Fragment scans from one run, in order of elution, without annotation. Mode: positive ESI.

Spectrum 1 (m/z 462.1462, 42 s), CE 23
mz,intensity
390.856,100
398.380,99
438.708,94
67.946,93
391.669,89
434.181,86

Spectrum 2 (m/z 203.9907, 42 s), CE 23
mz,intensity
203.991,100
163.068,27
74.974,21
56.901,21

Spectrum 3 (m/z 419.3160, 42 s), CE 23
mz,intensity
173.108,100
283.707,96
148.884,87
381.325,87

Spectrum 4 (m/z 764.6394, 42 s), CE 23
mz,intensity
764.640,100
202.089,12
207.165,8
630.241,8
117.875,6
704.643,6
391.228,6
154.151,6

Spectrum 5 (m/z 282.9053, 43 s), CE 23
mz,intensity
84.084,100
172.889,92

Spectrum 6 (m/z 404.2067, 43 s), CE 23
mz,intensity
251.136,100
392.325,94
328.345,93
373.161,90
120.932,88
165.093,83

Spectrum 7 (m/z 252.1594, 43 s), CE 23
mz,intensity
252.159,100
142.928,7
107.182,7
208.521,7
56.521,7
104.843,6
87.327,6
98.691,6
120.180,6
131.028,6
64.472,5

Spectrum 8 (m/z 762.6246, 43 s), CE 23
mz,intensity
762.623,100
80.948,20
458.253,14
695.676,12
190.959,11
694.269,11
396.294,11

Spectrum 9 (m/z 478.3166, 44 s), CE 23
mz,intensity
202.066,100
62.973,73
150.077,68
300.261,64
297.253,62
276.186,59
208.089,58
76.872,56

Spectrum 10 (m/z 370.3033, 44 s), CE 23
mz,intensity
355.070,100
285.010,25
370.304,23
91.057,11
56.042,8
62.894,8
278.213,8
60.987,7

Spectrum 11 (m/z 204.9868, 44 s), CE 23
mz,intensity
204.987,100
95.049,13
77.988,12
161.135,12

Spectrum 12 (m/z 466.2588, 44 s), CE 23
mz,intensity
96.643,100
152.296,81
57.759,81
130.563,80
372.175,79
70.990,76
52.160,73

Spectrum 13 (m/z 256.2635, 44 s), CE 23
mz,intensity
256.263,100

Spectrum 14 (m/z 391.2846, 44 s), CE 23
mz,intensity
94.979,100
258.832,92
332.732,85
125.082,82

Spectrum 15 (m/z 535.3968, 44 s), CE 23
mz,intensity
535.396,100
299.062,65
503.107,44
415.037,43
281.051,34
386.752,17
275.317,15
84.013,14
519.137,14
114.855,14
377.453,14

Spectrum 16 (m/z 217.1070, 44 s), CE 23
mz,intensity
217.108,100
155.070,30
118.041,13
89.020,10

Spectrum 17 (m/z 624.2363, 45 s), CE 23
mz,intensity
295.104,100
369.121,77
221.084,66
239.095,52
225.043,31
175.078,20
81.069,19
299.061,18
311.715,17
313.115,15
332.746,15
249.817,15
613.976,14
169.047,14
81.985,13

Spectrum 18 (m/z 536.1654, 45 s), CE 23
mz,intensity
299.062,100
415.036,59
503.106,56
281.051,38
359.030,20
363.988,10
369.252,10
149.045,10
223.064,9
93.958,9
288.949,9
281.802,9
115.987,8

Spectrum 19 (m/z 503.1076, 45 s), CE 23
mz,intensity
299.062,100
415.037,46
344.976,24
281.051,22
149.045,20
359.029,16
464.440,16
442.921,16
167.055,15
149.964,15

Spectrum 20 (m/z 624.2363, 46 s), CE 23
mz,intensity
578.036,100
548.675,94
66.899,90
298.758,89
185.054,89
422.484,86
249.155,81
169.075,78
233.871,76
174.020,76

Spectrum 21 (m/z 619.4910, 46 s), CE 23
mz,intensity
619.489,100
319.857,14
143.829,13
272.863,12

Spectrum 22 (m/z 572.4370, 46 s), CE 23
mz,intensity
202.066,100
537.162,69
567.142,66
106.031,59
211.825,59
347.019,57
106.141,57
217.993,55
134.019,53
65.977,50

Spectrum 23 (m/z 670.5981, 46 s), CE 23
mz,intensity
96.965,100
199.248,100
100.089,95
268.290,84

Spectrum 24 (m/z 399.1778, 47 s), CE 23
mz,intensity
399.178,100
202.089,9
75.937,5
80.036,5
85.984,5
68.025,4

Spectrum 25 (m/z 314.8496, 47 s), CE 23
mz,intensity
51.960,100
215.861,98
57.024,94
263.152,87
220.845,83
268.994,80

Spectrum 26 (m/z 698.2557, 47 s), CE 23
mz,intensity
369.123,100
295.103,92
239.095,78
221.084,67
225.043,28
161.169,24
542.339,22
515.178,21
197.234,20
509.372,19

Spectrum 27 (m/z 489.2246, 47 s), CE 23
mz,intensity
489.225,100
202.066,23
428.019,12
226.144,12
52.945,11
396.032,11

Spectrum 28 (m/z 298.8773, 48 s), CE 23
mz,intensity
281.050,100
124.150,76
219.168,70
115.119,70
164.999,66

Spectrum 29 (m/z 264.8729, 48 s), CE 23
mz,intensity
52.896,100
55.076,90
52.013,83
95.036,73

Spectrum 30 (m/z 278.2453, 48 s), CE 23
mz,intensity
264.872,100
278.246,77
142.958,55

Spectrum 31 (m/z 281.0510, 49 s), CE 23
mz,intensity
281.051,100
120.067,39
52.953,39
178.155,37
242.286,37
195.126,35

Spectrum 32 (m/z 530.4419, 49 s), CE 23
mz,intensity
369.300,100
371.248,36
338.848,35
301.751,35
313.292,33
445.391,32
294.257,31
97.907,31
287.327,30
394.007,30

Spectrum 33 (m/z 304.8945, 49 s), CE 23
mz,intensity
74.565,100
99.163,89
57.443,89
99.071,88
59.932,88
126.404,87
57.815,84
95.314,83
107.641,83
63.970,81
55.865,78

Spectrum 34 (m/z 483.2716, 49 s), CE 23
mz,intensity
329.214,100
160.853,89
163.044,83
69.888,78
459.394,75

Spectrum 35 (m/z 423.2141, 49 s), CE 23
mz,intensity
423.214,100
200.225,12
141.152,11
218.805,11
148.858,10

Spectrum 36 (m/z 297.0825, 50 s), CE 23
mz,intensity
279.111,100
188.170,78
240.764,77
148.953,73
228.944,71

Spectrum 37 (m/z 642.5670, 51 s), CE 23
mz,intensity
322.094,100
384.029,100
304.141,96
298.032,94
597.267,88
243.241,87
182.916,85
194.183,79

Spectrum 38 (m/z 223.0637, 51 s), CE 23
mz,intensity
223.064,100
55.042,7
155.060,7
100.861,6

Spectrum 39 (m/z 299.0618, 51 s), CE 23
mz,intensity
202.066,100
299.061,83
88.011,61
61.967,54

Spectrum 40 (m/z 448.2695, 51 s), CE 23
mz,intensity
202.089,100
273.174,65
172.188,58
86.015,46

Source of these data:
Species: Homo sapiens
Mass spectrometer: Thermo Orbitrap Exploris 240
Sample: strain: HFF-hTERT fibroblasts; material: cultured fibroblast cells; time: 72 hours post infection; treatment: HCMV infection (TB40/E-GFP); chromatography: Reversed phase; Phenomenex Kinetex C18 (100 x 2.1mm,2.6um)
Data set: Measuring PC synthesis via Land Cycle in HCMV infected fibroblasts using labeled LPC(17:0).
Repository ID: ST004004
